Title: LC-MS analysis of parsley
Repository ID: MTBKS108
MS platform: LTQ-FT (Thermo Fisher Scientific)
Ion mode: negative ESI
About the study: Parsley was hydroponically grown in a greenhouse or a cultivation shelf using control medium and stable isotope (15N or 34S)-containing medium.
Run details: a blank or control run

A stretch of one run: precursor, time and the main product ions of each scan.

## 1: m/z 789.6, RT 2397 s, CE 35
ProductMz | Intensity
699.6 | 50
725.9 | 12
743.3 | 83
743.9 | 32
745.6 | 50
752.3 | 97
767.1 | 88
768.3 | 36
771.1 | 38
776.3 | 40
780.9 | 100

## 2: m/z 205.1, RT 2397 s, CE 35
ProductMz | Intensity
125.1 | 2
159.0 | 3
161.0 | 6
187.1 | 100
189.0 | 2

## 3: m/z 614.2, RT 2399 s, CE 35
ProductMz | Intensity
313.2 | 37
503.6 | 15
513.0 | 92
528.9 | 61
529.9 | 79
567.9 | 64
570.6 | 98
574.6 | 14
577.7 | 53
585.7 | 17
592.1 | 34
594.1 | 95
595.7 | 28
596.7 | 100
597.4 | 25
605.5 | 73

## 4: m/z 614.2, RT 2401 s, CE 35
ProductMz | Intensity
481.8 | 7
487.1 | 16
529.9 | 17
531.2 | 11
546.0 | 13
557.3 | 36
568.3 | 100
568.9 | 17
569.9 | 11
576.4 | 60
578.8 | 32
584.4 | 36
585.8 | 16
595.7 | 80
597.1 | 16

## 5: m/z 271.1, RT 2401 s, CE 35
ProductMz | Intensity
225.1 | 100
227.1 | 6
253.1 | 24
255.1 | 3

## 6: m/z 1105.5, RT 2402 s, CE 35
ProductMz | Intensity
1011.6 | 56
1035.1 | 21
1043.9 | 11
1086.1 | 100
1105.2 | 87

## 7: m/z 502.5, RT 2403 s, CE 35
ProductMz | Intensity
360.4 | 19
417.7 | 24
439.5 | 29
456.4 | 65
457.0 | 86
458.2 | 25
458.9 | 17
466.1 | 100
467.5 | 29
469.9 | 20
471.9 | 39
474.9 | 31
475.5 | 35
480.0 | 41
484.1 | 79
484.9 | 21
485.9 | 41
494.3 | 57

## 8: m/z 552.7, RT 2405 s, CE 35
ProductMz | Intensity
262.9 | 16
407.3 | 18
418.8 | 23
464.0 | 32
472.1 | 42
477.9 | 25
478.9 | 14
484.2 | 42
485.0 | 20
494.7 | 20
506.9 | 18
508.1 | 60
509.0 | 45
513.8 | 79
531.6 | 50
534.4 | 100
535.2 | 16
552.7 | 21

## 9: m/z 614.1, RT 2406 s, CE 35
ProductMz | Intensity
423.1 | 10
449.8 | 18
483.6 | 12
546.4 | 15
550.1 | 69
567.6 | 100
568.2 | 34
571.0 | 34
571.6 | 20
596.9 | 23
598.7 | 39
599.7 | 10
605.4 | 76

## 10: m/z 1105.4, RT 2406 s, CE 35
ProductMz | Intensity
894.1 | 15
976.0 | 4
1074.4 | 100
1087.5 | 14
1097.0 | 56
1105.4 | 17

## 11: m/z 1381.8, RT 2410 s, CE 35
ProductMz | Intensity
1342.9 | 100

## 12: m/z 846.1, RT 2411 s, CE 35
ProductMz | Intensity
299.0 | 28
678.3 | 71
752.8 | 100
788.4 | 51
799.6 | 47
801.7 | 24
837.0 | 60
846.5 | 39

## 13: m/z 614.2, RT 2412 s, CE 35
ProductMz | Intensity
466.7 | 4
525.3 | 12
528.6 | 17
543.4 | 33
545.1 | 10
567.1 | 12
568.1 | 44
569.6 | 12
571.3 | 8
576.3 | 7
578.1 | 12
588.8 | 12
591.5 | 25
594.0 | 11
595.1 | 8
596.0 | 100
614.1 | 43

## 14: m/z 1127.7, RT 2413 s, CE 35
ProductMz | Intensity
877.1 | 50
1091.6 | 19
1108.5 | 20
1109.4 | 89
1113.4 | 56
1127.4 | 100

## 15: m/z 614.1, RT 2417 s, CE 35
ProductMz | Intensity
224.8 | 23
464.1 | 8
498.6 | 11
518.5 | 31
524.7 | 16
525.9 | 35
545.5 | 50
546.1 | 67
552.7 | 100
567.5 | 81
568.2 | 26
569.1 | 40
574.3 | 18
582.5 | 12
589.3 | 36
595.9 | 88
596.9 | 28
599.2 | 19

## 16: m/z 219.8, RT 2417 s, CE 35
ProductMz | Intensity
174.9 | 8
181.9 | 3
185.3 | 4
201.1 | 100
201.9 | 80
203.1 | 5
204.1 | 2
219.8 | 11

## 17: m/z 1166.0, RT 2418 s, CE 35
ProductMz | Intensity
806.1 | 18
1006.0 | 100
1150.2 | 34

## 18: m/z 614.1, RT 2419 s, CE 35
ProductMz | Intensity
326.8 | 14
467.1 | 25
526.2 | 23
530.3 | 57
546.1 | 52
567.8 | 100
568.8 | 11
577.9 | 95
578.7 | 52
596.0 | 46
596.9 | 35
613.9 | 60

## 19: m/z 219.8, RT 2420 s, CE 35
ProductMz | Intensity
173.0 | 3
174.8 | 6
201.1 | 100
202.0 | 35
203.2 | 2
220.0 | 2

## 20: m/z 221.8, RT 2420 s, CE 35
ProductMz | Intensity
149.1 | 2
164.0 | 3
175.8 | 6
177.2 | 7
177.9 | 4
185.7 | 4
190.9 | 2
201.2 | 3
203.7 | 100
221.9 | 8

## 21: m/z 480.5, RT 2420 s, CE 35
ProductMz | Intensity
321.7 | 25
366.2 | 10
434.0 | 100
434.8 | 61
435.9 | 39
436.9 | 25
444.0 | 11
450.4 | 12
453.7 | 19
461.9 | 54
462.6 | 12
470.1 | 36
472.3 | 19

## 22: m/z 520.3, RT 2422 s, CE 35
ProductMz | Intensity
190.1 | 31
361.1 | 22
363.9 | 14
412.2 | 38
424.1 | 26
446.1 | 18
452.0 | 81
457.2 | 27
458.8 | 13
467.5 | 33
474.0 | 28
474.9 | 29
477.1 | 13
482.3 | 15
497.6 | 22
498.3 | 21
501.9 | 100
502.8 | 23

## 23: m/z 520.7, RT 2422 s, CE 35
ProductMz | Intensity
209.0 | 5
358.5 | 20
425.1 | 22
425.8 | 24
430.7 | 11
453.2 | 20
457.6 | 6
476.9 | 100
497.5 | 7
501.2 | 8
503.0 | 39
503.9 | 23
511.5 | 59
514.8 | 35

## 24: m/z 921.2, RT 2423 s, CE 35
ProductMz | Intensity
738.6 | 42
853.0 | 92
884.5 | 63
902.4 | 100
916.3 | 34

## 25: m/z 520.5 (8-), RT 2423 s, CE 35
ProductMz | Intensity
217.0 | 17
220.1 | 8
295.2 | 22
373.8 | 4
424.3 | 9
428.2 | 5
447.0 | 12
452.1 | 16
459.0 | 23
473.8 | 100
474.9 | 17
476.8 | 17
498.6 | 31
501.7 | 20
503.2 | 12
511.4 | 28

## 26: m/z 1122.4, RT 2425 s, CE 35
ProductMz | Intensity
1087.1 | 79
1088.4 | 23
1104.5 | 100
1112.9 | 31

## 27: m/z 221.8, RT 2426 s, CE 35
ProductMz | Intensity
175.9 | 3
178.0 | 7
194.3 | 2
203.2 | 22
204.0 | 100
205.3 | 4
206.0 | 14
222.1 | 8

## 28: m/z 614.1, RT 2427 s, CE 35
ProductMz | Intensity
323.1 | 15
399.4 | 23
448.2 | 16
511.0 | 8
530.1 | 9
540.0 | 16
551.4 | 14
567.3 | 39
568.0 | 39
568.7 | 7
569.8 | 58
570.5 | 11
595.1 | 77
596.2 | 100

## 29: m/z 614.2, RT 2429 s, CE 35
ProductMz | Intensity
468.0 | 100
520.7 | 7
542.5 | 6
545.6 | 17
547.8 | 53
567.9 | 40
584.1 | 31
585.2 | 7
593.7 | 13
596.5 | 25
604.9 | 18
614.0 | 37

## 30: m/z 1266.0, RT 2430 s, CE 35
ProductMz | Intensity
1105.7 | 16
1106.3 | 100
1234.8 | 89
1256.0 | 100

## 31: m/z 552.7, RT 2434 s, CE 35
ProductMz | Intensity
233.2 | 13
361.0 | 30
465.2 | 15
467.9 | 100
485.0 | 15
506.5 | 18
508.1 | 37
508.8 | 27
517.0 | 26
534.0 | 46
538.0 | 69
544.1 | 87
552.9 | 32

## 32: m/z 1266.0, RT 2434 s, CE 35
ProductMz | Intensity
906.0 | 11
1006.3 | 15
1042.4 | 23
1106.4 | 100
1160.1 | 6
1248.2 | 50

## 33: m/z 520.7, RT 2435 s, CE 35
ProductMz | Intensity
376.8 | 10
387.4 | 19
393.3 | 14
423.3 | 43
425.3 | 17
436.1 | 10
452.1 | 16
462.7 | 11
463.7 | 22
464.3 | 11
474.1 | 71
475.3 | 24
478.9 | 21
482.2 | 16
499.3 | 8
503.1 | 100
512.1 | 51

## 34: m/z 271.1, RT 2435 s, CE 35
ProductMz | Intensity
169.3 | 3
173.2 | 3
225.1 | 100
227.1 | 8
243.2 | 2
252.0 | 8
253.0 | 21

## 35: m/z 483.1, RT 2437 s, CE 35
ProductMz | Intensity
174.9 | 14
181.5 | 12
197.2 | 20
260.9 | 14
325.3 | 13
327.2 | 18
410.7 | 16
415.4 | 14
420.7 | 24
437.1 | 45
440.0 | 55
446.7 | 28
454.4 | 18
463.7 | 11
464.9 | 100
465.7 | 22
468.0 | 16
473.4 | 74

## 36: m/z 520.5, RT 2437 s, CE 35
ProductMz | Intensity
391.5 | 23
392.9 | 6
418.1 | 9
424.7 | 24
425.4 | 7
429.0 | 6
453.0 | 9
458.1 | 24
462.1 | 4
474.0 | 100
477.1 | 19
484.1 | 19
502.0 | 53
511.5 | 18

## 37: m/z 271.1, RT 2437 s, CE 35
ProductMz | Intensity
199.1 | 3
225.1 | 100
226.6 | 7
252.9 | 25

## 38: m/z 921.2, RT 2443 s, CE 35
ProductMz | Intensity
796.5 | 14
833.0 | 28
849.7 | 15
902.3 | 42
904.6 | 100

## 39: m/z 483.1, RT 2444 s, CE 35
ProductMz | Intensity
208.8 | 43
227.1 | 8
295.2 | 41
311.3 | 18
321.9 | 16
365.1 | 14
369.3 | 17
397.9 | 10
413.4 | 10
426.8 | 15
436.6 | 91
437.3 | 33
438.7 | 100
446.7 | 25
455.5 | 11
459.8 | 21
464.8 | 50
468.1 | 5

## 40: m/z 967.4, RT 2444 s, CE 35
ProductMz | Intensity
908.7 | 100
948.8 | 9
949.8 | 20
951.8 | 18

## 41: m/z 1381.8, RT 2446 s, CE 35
ProductMz | Intensity
1206.1 | 100

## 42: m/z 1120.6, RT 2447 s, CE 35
ProductMz | Intensity
1102.7 | 100
1111.9 | 57

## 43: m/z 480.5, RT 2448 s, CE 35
ProductMz | Intensity
183.0 | 24
205.1 | 56
364.0 | 42
385.2 | 24
405.9 | 71
417.7 | 31
419.0 | 30
422.1 | 27
433.9 | 100
435.1 | 89
436.2 | 82
444.2 | 39
461.4 | 24
462.4 | 43
463.1 | 49
470.9 | 47
471.9 | 64
480.9 | 48

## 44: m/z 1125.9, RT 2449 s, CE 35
ProductMz | Intensity
1029.6 | 16
1062.2 | 3
1085.4 | 14
1103.2 | 100
1125.6 | 10

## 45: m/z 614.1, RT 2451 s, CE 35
ProductMz | Intensity
283.9 | 10
452.2 | 8
523.9 | 28
525.9 | 12
528.4 | 20
529.8 | 13
534.8 | 14
555.3 | 6
569.1 | 26
573.4 | 30
577.8 | 33
591.3 | 42
592.9 | 7
596.0 | 32
596.8 | 43
599.0 | 26
605.2 | 100

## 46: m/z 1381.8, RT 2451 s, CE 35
ProductMz | Intensity
1363.2 | 100

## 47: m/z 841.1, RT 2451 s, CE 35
ProductMz | Intensity
688.8 | 34
698.5 | 29
797.4 | 60
804.4 | 16
823.0 | 100
832.9 | 12
836.9 | 10

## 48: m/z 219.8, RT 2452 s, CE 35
ProductMz | Intensity
175.1 | 4
176.0 | 3
201.1 | 100
202.0 | 40
204.9 | 3
211.1 | 2
219.9 | 3

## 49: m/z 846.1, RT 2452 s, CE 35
ProductMz | Intensity
761.1 | 31
795.7 | 74
800.4 | 100
802.7 | 22
814.3 | 59
826.4 | 45
836.7 | 62
846.0 | 32

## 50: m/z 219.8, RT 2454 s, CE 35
ProductMz | Intensity
161.1 | 3
174.1 | 5
175.0 | 6
175.8 | 6
190.9 | 2
201.1 | 100
201.9 | 57
203.0 | 2
205.0 | 3
219.8 | 4

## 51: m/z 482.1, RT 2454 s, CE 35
ProductMz | Intensity
197.2 | 78
258.0 | 54
333.3 | 100
355.0 | 27
381.2 | 33
423.9 | 15
435.8 | 83
439.0 | 15
449.1 | 25
463.8 | 97
465.0 | 90
467.1 | 64
468.0 | 46
473.9 | 45
479.9 | 87

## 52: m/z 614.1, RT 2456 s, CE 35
ProductMz | Intensity
364.2 | 67
467.1 | 35
492.2 | 40
493.4 | 57
515.9 | 18
516.9 | 30
528.9 | 45
530.1 | 26
532.1 | 20
542.6 | 67
554.0 | 72
567.6 | 69
568.3 | 15
570.0 | 100
571.1 | 58
596.5 | 37
597.2 | 38
606.1 | 66

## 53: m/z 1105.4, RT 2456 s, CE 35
ProductMz | Intensity
1058.5 | 31
1086.0 | 100

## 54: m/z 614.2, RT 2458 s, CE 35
ProductMz | Intensity
489.9 | 22
515.0 | 9
540.9 | 16
546.0 | 53
567.9 | 100
568.6 | 15
577.6 | 9
578.6 | 7
585.6 | 12
590.5 | 43
595.8 | 24
596.9 | 31

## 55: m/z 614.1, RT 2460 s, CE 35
ProductMz | Intensity
478.0 | 23
508.0 | 39
522.0 | 25
550.6 | 23
568.0 | 66
569.7 | 74
578.4 | 57
595.8 | 90
596.7 | 61
604.7 | 100
606.0 | 65

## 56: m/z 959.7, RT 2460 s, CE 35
ProductMz | Intensity
511.3 | 28
876.8 | 28
913.2 | 100
913.8 | 22
931.7 | 42

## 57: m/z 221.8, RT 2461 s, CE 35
ProductMz | Intensity
177.2 | 3
178.0 | 13
186.0 | 6
194.1 | 14
203.4 | 18
204.0 | 100
205.2 | 8
206.0 | 2
221.9 | 8

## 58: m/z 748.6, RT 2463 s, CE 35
ProductMz | Intensity
522.0 | 66
640.9 | 66
651.7 | 16
666.4 | 99
712.7 | 22
718.7 | 68
729.8 | 100
731.0 | 71
734.0 | 20

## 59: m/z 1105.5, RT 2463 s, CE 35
ProductMz | Intensity
1068.7 | 35
1084.8 | 56
1086.3 | 69
1087.5 | 100

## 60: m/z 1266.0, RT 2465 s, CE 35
ProductMz | Intensity
1006.1 | 27
1106.0 | 100
1193.7 | 19
1226.3 | 22

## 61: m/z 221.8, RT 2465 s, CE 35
ProductMz | Intensity
178.1 | 3
203.7 | 100
204.5 | 8
221.7 | 5

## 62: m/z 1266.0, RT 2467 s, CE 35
ProductMz | Intensity
1106.0 | 100
1202.0 | 40
1237.0 | 38
1247.3 | 47

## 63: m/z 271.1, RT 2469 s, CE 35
ProductMz | Intensity
199.1 | 4
225.1 | 100
227.3 | 3
235.9 | 3
253.0 | 12

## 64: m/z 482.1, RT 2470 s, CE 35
ProductMz | Intensity
207.0 | 6
219.0 | 31
334.3 | 20
381.2 | 23
385.7 | 14
386.4 | 24
393.0 | 8
403.2 | 16
405.3 | 13
419.0 | 11
436.1 | 59
437.1 | 34
438.3 | 70
444.5 | 52
445.5 | 26
446.4 | 9
463.8 | 100
472.8 | 54

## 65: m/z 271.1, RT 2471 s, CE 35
ProductMz | Intensity
202.9 | 2
209.2 | 2
225.1 | 100
227.1 | 6
244.7 | 5
252.5 | 12
253.3 | 19
255.8 | 2

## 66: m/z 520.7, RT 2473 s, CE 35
ProductMz | Intensity
196.1 | 18
236.9 | 18
247.2 | 8
355.2 | 21
376.9 | 13
430.9 | 9
446.7 | 4
474.9 | 45
476.2 | 8
484.1 | 100
502.6 | 25
504.0 | 7

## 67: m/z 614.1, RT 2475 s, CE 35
ProductMz | Intensity
441.3 | 92
498.4 | 11
530.1 | 51
533.0 | 26
545.9 | 17
550.7 | 58
551.9 | 55
556.1 | 91
567.8 | 18
570.3 | 78
571.3 | 20
595.9 | 10
596.7 | 48
605.3 | 100

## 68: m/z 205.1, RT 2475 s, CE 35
ProductMz | Intensity
161.0 | 3
187.1 | 100

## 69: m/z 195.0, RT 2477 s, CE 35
ProductMz | Intensity
131.0 | 100
148.8 | 3
151.1 | 5
177.0 | 10

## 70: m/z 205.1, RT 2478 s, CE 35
ProductMz | Intensity
161.0 | 3
187.1 | 100
189.1 | 2

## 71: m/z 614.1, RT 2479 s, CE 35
ProductMz | Intensity
272.9 | 25
430.5 | 14
440.7 | 19
514.8 | 18
527.6 | 14
549.9 | 16
555.3 | 13
557.0 | 19
558.9 | 16
563.5 | 15
567.9 | 60
569.0 | 14
576.1 | 26
581.6 | 56
592.0 | 34
596.2 | 98
604.5 | 100
614.0 | 71

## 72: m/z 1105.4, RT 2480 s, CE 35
ProductMz | Intensity
1053.4 | 100
1068.1 | 69
1085.7 | 33
1097.4 | 46

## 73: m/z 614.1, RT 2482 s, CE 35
ProductMz | Intensity
515.0 | 14
517.9 | 49
528.6 | 20
552.4 | 34
560.4 | 15
566.4 | 38
568.2 | 95
569.4 | 42
570.8 | 48
577.8 | 100
582.0 | 48
583.7 | 6
585.4 | 46
595.6 | 12
599.2 | 50
614.0 | 35

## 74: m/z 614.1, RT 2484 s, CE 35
ProductMz | Intensity
402.3 | 15
436.4 | 43
482.3 | 10
522.0 | 28
527.6 | 13
540.8 | 8
545.8 | 100
559.9 | 32
564.0 | 12
569.9 | 62
578.9 | 11
586.8 | 9
588.3 | 59
595.4 | 39
596.0 | 42
597.1 | 5
613.8 | 16
